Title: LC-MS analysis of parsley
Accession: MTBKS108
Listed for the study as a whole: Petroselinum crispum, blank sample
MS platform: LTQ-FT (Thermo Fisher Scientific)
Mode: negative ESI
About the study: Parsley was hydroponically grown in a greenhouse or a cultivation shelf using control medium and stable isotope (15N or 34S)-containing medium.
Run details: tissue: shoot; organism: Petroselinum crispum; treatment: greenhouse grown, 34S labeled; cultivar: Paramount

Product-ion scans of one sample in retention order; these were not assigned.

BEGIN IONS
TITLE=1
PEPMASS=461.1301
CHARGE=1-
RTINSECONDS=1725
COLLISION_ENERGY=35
161.0765 4
285.1126 13
417.2028 100
443.1016 21
END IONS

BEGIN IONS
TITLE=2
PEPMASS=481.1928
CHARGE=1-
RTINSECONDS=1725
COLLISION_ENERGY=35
143.0327 10
148.9987 4
167.1845 5
172.8857 4
175.1108 8
178.9458 34
190.0823 5
237.0327 7
257.0725 14
259.0542 4
283.1323 9
299.1708 6
305.1319 13
307.0476 4
317.8727 9
319.0887 8
329.1771 5
330.9876 15
337.2627 7
350.8279 5
355.2728 10
361.0662 78
363.2412 24
365.1276 10
377.2992 12
387.2140 9
391.0714 4
395.2430 13
435.0233 9
437.3128 8
439.4572 7
445.1634 12
446.1797 39
462.0262 7
463.2622 100
464.2697 14
END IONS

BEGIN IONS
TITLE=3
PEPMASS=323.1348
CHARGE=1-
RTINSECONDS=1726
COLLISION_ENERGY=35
94.9328 2
99.0401 3
100.8746 23
112.9682 63
118.9499 66
124.9909 12
130.9495 25
142.9496 100
148.9534 19
161.0277 74
179.0286 81
219.1092 9
235.1410 5
237.2022 16
245.1258 5
261.2694 3
263.2575 18
279.0457 7
280.1188 2
281.3401 7
293.1281 16
295.3638 4
305.2229 64
END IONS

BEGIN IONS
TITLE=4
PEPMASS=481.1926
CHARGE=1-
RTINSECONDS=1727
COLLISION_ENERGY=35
159.1318 13
178.9952 38
197.2070 6
231.2726 7
235.1259 6
257.0771 20
287.2584 11
293.1335 5
301.1482 9
303.1328 9
305.8414 7
319.0449 7
343.1747 20
347.1208 10
356.8972 15
361.0228 54
363.2438 85
364.3527 10
367.0522 7
369.3342 8
371.0828 16
376.3145 11
379.3396 8
385.0195 16
391.0706 33
393.4230 9
395.3210 10
413.0532 17
421.3872 6
433.0089 7
434.9356 5
437.2210 35
438.2064 22
446.1259 22
463.1564 100
464.1780 10
END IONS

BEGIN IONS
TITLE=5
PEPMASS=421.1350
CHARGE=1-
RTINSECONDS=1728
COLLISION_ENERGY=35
161.1362 3
163.0474 3
195.1509 4
215.2579 4
241.2105 3
322.9910 4
327.1754 9
333.1839 6
343.3501 3
356.8499 39
359.2889 6
374.8869 100
377.2122 19
402.0879 4
403.2633 9
END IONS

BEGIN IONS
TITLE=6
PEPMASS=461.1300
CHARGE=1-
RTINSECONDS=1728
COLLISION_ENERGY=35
161.0045 3
285.1275 14
417.1346 100
443.1215 22
END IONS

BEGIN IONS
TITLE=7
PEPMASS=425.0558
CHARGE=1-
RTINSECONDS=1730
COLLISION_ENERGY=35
163.0780 2
181.1324 6
199.0127 4
200.1534 6
201.0256 82
216.1852 3
216.9965 32
244.9916 13
260.8656 5
262.0876 8
263.0869 100
343.2296 12
379.2066 8
381.1864 2
END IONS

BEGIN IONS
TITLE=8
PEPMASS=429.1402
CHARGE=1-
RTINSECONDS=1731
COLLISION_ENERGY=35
125.0091 10
131.0973 3
148.8672 4
191.0551 6
233.0628 25
293.1384 100
382.7487 3
END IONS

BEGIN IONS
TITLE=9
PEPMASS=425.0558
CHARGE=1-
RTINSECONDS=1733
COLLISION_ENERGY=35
163.0654 2
181.0583 6
199.0799 5
200.0707 6
201.0079 93
216.0866 2
217.0911 32
244.9708 13
261.0713 7
262.2712 10
263.1026 100
343.1983 11
379.2004 6
381.1304 3
END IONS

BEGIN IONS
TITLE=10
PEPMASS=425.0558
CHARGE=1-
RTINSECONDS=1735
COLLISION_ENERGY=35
163.0902 3
181.1001 6
199.1765 7
201.1069 85
216.0350 2
217.1037 30
244.8297 16
261.0231 6
262.0765 8
263.1462 100
343.1319 13
379.1566 3
381.1732 3
END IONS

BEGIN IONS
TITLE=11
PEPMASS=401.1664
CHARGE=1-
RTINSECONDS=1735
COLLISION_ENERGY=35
181.0026 4
209.1828 5
239.1521 4
249.1613 6
265.2037 4
279.2543 5
355.2034 100
357.1851 3
END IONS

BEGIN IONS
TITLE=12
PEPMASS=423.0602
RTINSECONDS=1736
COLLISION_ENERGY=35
181.1198 5
199.0146 78
215.0835 31
242.8786 14
261.0268 100
343.0802 13
405.3209 2
END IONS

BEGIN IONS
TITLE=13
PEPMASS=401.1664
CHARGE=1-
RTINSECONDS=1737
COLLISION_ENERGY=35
181.0115 5
209.0665 4
237.2226 2
238.9616 3
249.1212 5
265.1099 5
279.2334 4
355.1624 100
357.0939 3
383.1128 2
END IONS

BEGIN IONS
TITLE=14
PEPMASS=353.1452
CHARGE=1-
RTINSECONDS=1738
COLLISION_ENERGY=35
160.9679 9
221.1667 100
293.1362 3
335.1736 3
END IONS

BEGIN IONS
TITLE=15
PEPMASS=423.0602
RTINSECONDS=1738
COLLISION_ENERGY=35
119.1439 3
163.0504 3
181.0900 6
199.0435 94
214.9885 33
242.9953 13
261.0269 100
308.1631 2
343.1893 15
378.2436 2
379.1240 3
405.2983 2
END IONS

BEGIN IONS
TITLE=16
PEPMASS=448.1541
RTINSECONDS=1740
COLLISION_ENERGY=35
293.1505 25
294.1678 24
354.2110 4
429.4830 14
430.2330 100
END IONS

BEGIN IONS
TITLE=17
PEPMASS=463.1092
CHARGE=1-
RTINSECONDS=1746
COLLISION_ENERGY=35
151.0612 2
166.8964 6
167.9579 20
169.0457 6
179.0982 4
223.1577 3
269.1930 6
287.1982 11
301.0562 10
313.1066 9
331.0965 100
343.1593 4
417.2914 5
419.2340 8
445.2123 52
END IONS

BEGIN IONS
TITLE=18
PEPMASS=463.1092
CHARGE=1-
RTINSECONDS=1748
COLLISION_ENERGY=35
149.9917 3
151.1187 2
166.9616 10
167.9968 22
169.0744 6
178.9851 6
223.1496 3
269.1813 8
283.0711 3
287.1888 10
297.0576 3
301.1049 9
313.2444 7
331.1750 100
343.1419 6
417.2174 6
419.0618 9
445.1520 58
END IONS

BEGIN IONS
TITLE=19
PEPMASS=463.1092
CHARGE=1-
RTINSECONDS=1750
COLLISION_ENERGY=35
149.9310 2
151.1203 3
166.9574 6
167.9681 21
168.9812 6
179.0377 4
223.0930 3
269.1373 6
282.9983 3
287.1517 10
299.2215 3
301.0299 8
313.1288 7
331.0909 100
343.1090 4
417.1799 3
418.5069 2
419.2443 5
445.1620 49
END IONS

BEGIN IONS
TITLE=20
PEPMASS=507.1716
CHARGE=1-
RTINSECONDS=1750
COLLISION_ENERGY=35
233.0757 5
293.2135 64
459.1427 100
471.2309 10
489.1292 82
END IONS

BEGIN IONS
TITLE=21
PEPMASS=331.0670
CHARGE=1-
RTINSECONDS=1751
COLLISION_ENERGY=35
125.0414 15
149.9979 4
150.9748 2
167.0870 9
167.9895 56
169.0422 23
181.0351 3
193.0939 3
211.1176 6
287.1110 2
313.1700 100
END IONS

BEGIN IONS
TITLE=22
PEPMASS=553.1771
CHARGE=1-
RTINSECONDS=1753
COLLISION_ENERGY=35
189.0878 2
228.9129 3
311.0931 3
322.9596 4
361.2721 3
376.2466 5
377.0436 2
391.1705 7
394.3652 4
396.2383 2
431.1128 4
433.2636 3
435.1480 8
455.2550 3
461.1923 3
465.3524 5
467.0518 4
469.2109 5
507.1575 100
508.1750 6
509.3057 31
522.0676 4
534.0252 15
535.2072 14
END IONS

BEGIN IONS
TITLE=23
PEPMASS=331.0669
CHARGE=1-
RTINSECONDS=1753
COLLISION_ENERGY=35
122.9199 2
125.0034 14
149.9691 5
151.0688 3
167.0002 9
167.9983 56
169.0897 23
180.9777 2
193.0090 2
211.1508 5
223.0310 2
287.1352 2
313.1000 100
END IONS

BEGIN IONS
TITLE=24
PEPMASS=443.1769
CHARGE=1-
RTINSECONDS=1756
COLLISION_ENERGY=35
355.0693 2
397.2395 100
399.2595 2
425.2588 19
END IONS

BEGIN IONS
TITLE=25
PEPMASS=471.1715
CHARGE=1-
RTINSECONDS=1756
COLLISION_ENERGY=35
343.1701 11
353.2837 100
425.1205 3
END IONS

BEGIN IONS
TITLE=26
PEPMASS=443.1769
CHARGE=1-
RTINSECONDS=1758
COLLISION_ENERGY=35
355.2284 3
391.3069 3
397.1567 100
399.2102 3
422.0229 2
425.2324 24
END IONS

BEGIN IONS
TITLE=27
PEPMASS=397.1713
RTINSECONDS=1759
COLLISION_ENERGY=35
149.0364 4
160.9925 24
191.1457 24
233.0515 5
264.1249 2
265.2284 100
293.1922 6
351.1924 2
353.1972 7
END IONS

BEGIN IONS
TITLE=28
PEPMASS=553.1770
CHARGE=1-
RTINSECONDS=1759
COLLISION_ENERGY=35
188.2313 3
197.1851 3
232.8998 2
242.0877 2
267.2295 2
309.1773 3
321.1533 3
323.2558 3
343.3207 7
345.3107 4
351.2928 4
355.2990 2
391.1132 6
394.2892 4
421.1458 9
423.2646 4
435.1985 6
437.4251 2
438.5273 2
439.3395 2
455.2607 22
463.2189 2
465.9526 6
483.9963 2
486.1748 8
493.5075 7
501.0132 2
507.2616 100
508.0741 6
509.2247 34
517.1759 3
521.4290 3
534.1658 5
535.2126 17
END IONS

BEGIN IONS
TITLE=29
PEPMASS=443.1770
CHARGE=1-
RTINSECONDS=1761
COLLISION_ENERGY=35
379.2245 2
397.3009 100
399.1756 4
407.1672 3
425.1402 23
END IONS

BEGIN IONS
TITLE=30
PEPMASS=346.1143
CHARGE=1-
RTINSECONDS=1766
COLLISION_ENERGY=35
165.9809 100
182.1393 26
183.1497 2
184.1206 2
226.0843 8
328.0417 15
END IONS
